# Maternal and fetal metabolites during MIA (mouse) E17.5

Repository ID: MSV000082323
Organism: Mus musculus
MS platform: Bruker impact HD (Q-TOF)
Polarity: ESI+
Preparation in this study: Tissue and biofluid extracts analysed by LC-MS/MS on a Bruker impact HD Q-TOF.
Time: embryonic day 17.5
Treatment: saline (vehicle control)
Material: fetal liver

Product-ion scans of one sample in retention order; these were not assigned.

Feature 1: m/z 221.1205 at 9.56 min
```
105.069(9.59)
117.077(6.85)
126.052(5.14)
131.005(17.13)
145.103(15.76)
149.010(24.32)
167.022(7.88)
171.053(8.22)
184.102(8.91)
190.041(5.82)
204.947(8.22)
207.111(6.16)
209.043(9.93)
209.128(4.45)
221.123(100.00)
```

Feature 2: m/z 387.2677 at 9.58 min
```
81.069(5.62)
104.057(5.08)
136.930(7.75)
145.043(8.02)
150.063(11.77)
159.119(5.62)
162.027(11.23)
163.147(9.09)
167.082(9.36)
170.958(6.41)
171.048(6.41)
184.073(24.33)
189.131(5.35)
192.151(5.88)
215.018(6.41)
221.121(17.11)
238.207(5.62)
238.251(17.65)
239.257(5.08)
241.004(5.08)
241.197(6.15)
243.031(5.35)
247.091(5.35)
284.246(29.96)
291.154(9.89)
311.105(5.35)
322.273(6.95)
326.053(5.35)
335.113(6.41)
343.206(7.75)
349.223(5.62)
366.961(7.22)
369.251(6.95)
370.245(7.22)
385.257(20.06)
387.269(100.00)
```

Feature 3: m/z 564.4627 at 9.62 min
```
127.036(2.44)
173.059(2.27)
175.116(3.62)
184.078(4.13)
203.107(3.79)
209.083(4.21)
214.118(2.78)
215.022(2.95)
233.186(2.61)
258.003(2.19)
265.139(7.07)
270.279(20.62)
282.281(5.22)
283.277(2.69)
310.318(7.49)
311.309(2.36)
319.095(2.19)
320.197(2.19)
321.207(17.59)
322.211(5.30)
337.193(3.53)
339.074(2.86)
366.895(2.27)
373.768(2.69)
398.273(2.53)
409.253(2.86)
437.200(4.38)
452.246(2.61)
471.470(2.27)
488.262(3.53)
497.234(3.70)
505.218(2.44)
524.852(2.44)
561.372(5.47)
562.600(2.69)
564.467(100.00)
```

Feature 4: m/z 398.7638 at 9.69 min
```
85.063(9.88)
86.095(26.86)
125.001(15.12)
135.019(7.41)
145.097(6.48)
163.013(10.49)
166.063(7.41)
169.065(8.64)
171.106(7.10)
173.061(8.03)
173.096(8.03)
181.025(6.79)
182.109(7.71)
183.100(8.64)
184.078(16.66)
185.099(8.64)
191.969(7.41)
253.164(9.26)
263.249(10.80)
296.024(11.42)
301.258(10.49)
307.130(7.41)
311.188(14.50)
313.212(9.88)
315.961(10.49)
319.197(11.73)
331.219(15.12)
337.115(12.04)
337.207(100.00)
338.205(8.64)
349.227(7.10)
354.205(10.19)
355.213(12.04)
396.068(7.71)
396.162(11.42)
398.764(49.39)
```

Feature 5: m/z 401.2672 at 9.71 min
```
86.096(15.10)
124.990(5.26)
143.004(5.72)
184.073(8.47)
198.964(5.95)
229.923(5.72)
231.099(6.18)
240.976(5.49)
245.111(5.49)
258.115(5.72)
259.128(5.72)
301.243(5.26)
319.193(6.63)
319.218(7.32)
319.267(5.72)
320.214(6.63)
325.153(6.87)
329.206(5.72)
330.064(5.72)
331.221(8.47)
337.208(82.62)
338.212(28.15)
339.209(9.16)
355.212(21.97)
356.221(8.70)
360.200(7.55)
365.009(6.63)
368.211(8.01)
378.742(6.63)
387.279(5.72)
398.764(27.93)
398.977(6.41)
399.202(10.75)
399.252(16.02)
399.306(100.00)
401.271(64.75)
```

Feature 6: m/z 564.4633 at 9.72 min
```
99.045(4.22)
113.059(3.17)
165.091(2.36)
175.113(4.96)
177.133(2.60)
193.114(3.09)
199.007(2.36)
205.933(2.60)
209.081(4.87)
221.110(2.44)
233.064(2.28)
265.142(3.74)
270.282(41.99)
271.281(5.93)
282.282(3.25)
303.931(2.44)
321.207(10.64)
322.211(5.52)
360.083(2.76)
392.290(3.41)
395.765(3.17)
399.265(5.93)
411.770(2.52)
414.205(3.25)
478.328(7.15)
483.301(2.52)
492.863(3.66)
493.227(2.60)
495.128(2.36)
498.213(3.09)
528.750(3.25)
546.463(3.01)
547.443(3.66)
561.321(2.60)
562.316(2.28)
564.464(100.00)
```

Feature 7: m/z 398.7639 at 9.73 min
```
86.095(21.62)
95.078(8.71)
109.102(8.11)
139.006(7.21)
159.046(6.91)
163.016(18.62)
170.012(10.21)
175.016(13.51)
181.029(6.60)
184.071(22.22)
193.199(7.21)
203.152(10.21)
209.111(7.21)
210.971(6.91)
231.074(10.51)
239.209(7.51)
244.110(9.61)
265.245(6.60)
303.912(8.71)
311.184(9.61)
311.274(8.11)
313.205(9.31)
315.155(6.60)
319.198(13.21)
326.853(8.41)
337.207(100.00)
338.208(27.64)
351.302(6.60)
352.925(8.11)
357.041(8.71)
357.286(7.81)
378.266(8.11)
379.320(15.92)
396.296(6.91)
397.183(11.11)
398.763(35.42)
```

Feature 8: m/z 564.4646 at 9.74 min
```
84.089(2.07)
99.049(1.73)
110.974(1.73)
124.050(1.84)
139.118(1.73)
161.094(2.82)
162.019(3.45)
175.109(1.78)
184.073(3.34)
209.083(2.88)
233.179(1.90)
255.891(1.67)
265.142(2.65)
270.279(35.28)
271.287(4.78)
284.290(1.73)
288.297(2.88)
321.202(3.34)
322.211(6.10)
327.351(1.84)
337.179(1.84)
337.201(1.90)
398.761(2.70)
399.768(2.07)
407.762(2.76)
410.280(2.30)
444.053(1.78)
464.189(1.78)
469.101(2.07)
475.218(1.67)
478.344(1.67)
502.247(2.13)
556.794(1.96)
561.330(2.88)
562.406(1.67)
564.462(100.00)
```

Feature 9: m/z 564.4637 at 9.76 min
```
127.042(3.93)
128.044(2.39)
133.086(1.90)
140.064(1.97)
149.079(1.83)
162.998(1.97)
166.992(2.39)
209.117(2.04)
241.151(2.04)
270.279(36.94)
271.268(1.97)
308.094(2.39)
310.316(5.48)
310.763(1.97)
312.886(2.88)
313.205(2.04)
313.276(1.90)
321.215(8.29)
337.097(1.90)
341.309(2.11)
358.749(2.74)
374.270(1.97)
388.698(1.90)
393.129(1.90)
398.757(2.95)
399.265(2.60)
408.794(2.39)
432.681(2.95)
473.051(2.95)
500.702(3.37)
519.287(3.86)
546.444(3.93)
554.806(1.90)
561.318(5.62)
562.330(2.04)
564.462(100.00)
```

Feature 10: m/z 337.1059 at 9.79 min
```
151.008(8.20)
175.024(8.83)
195.851(5.68)
201.028(9.47)
201.170(9.15)
221.084(7.57)
227.013(6.94)
228.142(3.47)
242.056(5.68)
246.853(6.94)
258.987(7.57)
273.106(6.62)
293.887(8.20)
296.909(5.99)
303.895(6.94)
322.214(5.68)
335.215(13.24)
335.251(14.51)
337.105(100.00)
```

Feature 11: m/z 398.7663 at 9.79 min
```
86.098(7.08)
101.927(10.48)
125.002(8.50)
139.031(7.08)
162.080(8.78)
172.991(6.80)
184.074(9.63)
205.198(7.08)
211.150(8.78)
239.048(8.22)
306.900(8.50)
313.208(7.08)
318.826(8.78)
319.190(6.52)
330.218(7.08)
331.215(14.45)
336.212(11.05)
337.203(100.00)
338.203(24.93)
339.214(11.61)
353.215(7.37)
355.227(17.85)
388.763(6.80)
389.768(9.63)
396.293(7.08)
398.765(49.85)
```

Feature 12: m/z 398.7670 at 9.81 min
```
77.962(5.11)
80.948(7.27)
86.101(4.32)
91.049(4.71)
113.097(4.71)
163.018(11.79)
179.101(4.71)
180.088(6.29)
181.104(5.70)
184.069(7.86)
193.124(4.52)
210.971(6.09)
240.096(8.64)
245.031(6.48)
266.952(6.68)
267.118(5.11)
274.047(5.30)
295.196(7.66)
298.259(4.71)
318.731(8.06)
319.192(9.43)
320.195(4.71)
337.209(100.00)
338.113(6.88)
338.210(16.11)
340.212(5.30)
355.213(7.46)
357.096(5.89)
357.249(6.68)
371.244(4.32)
380.211(6.09)
380.917(4.71)
381.321(4.91)
383.322(4.52)
396.433(5.11)
398.769(38.70)
```
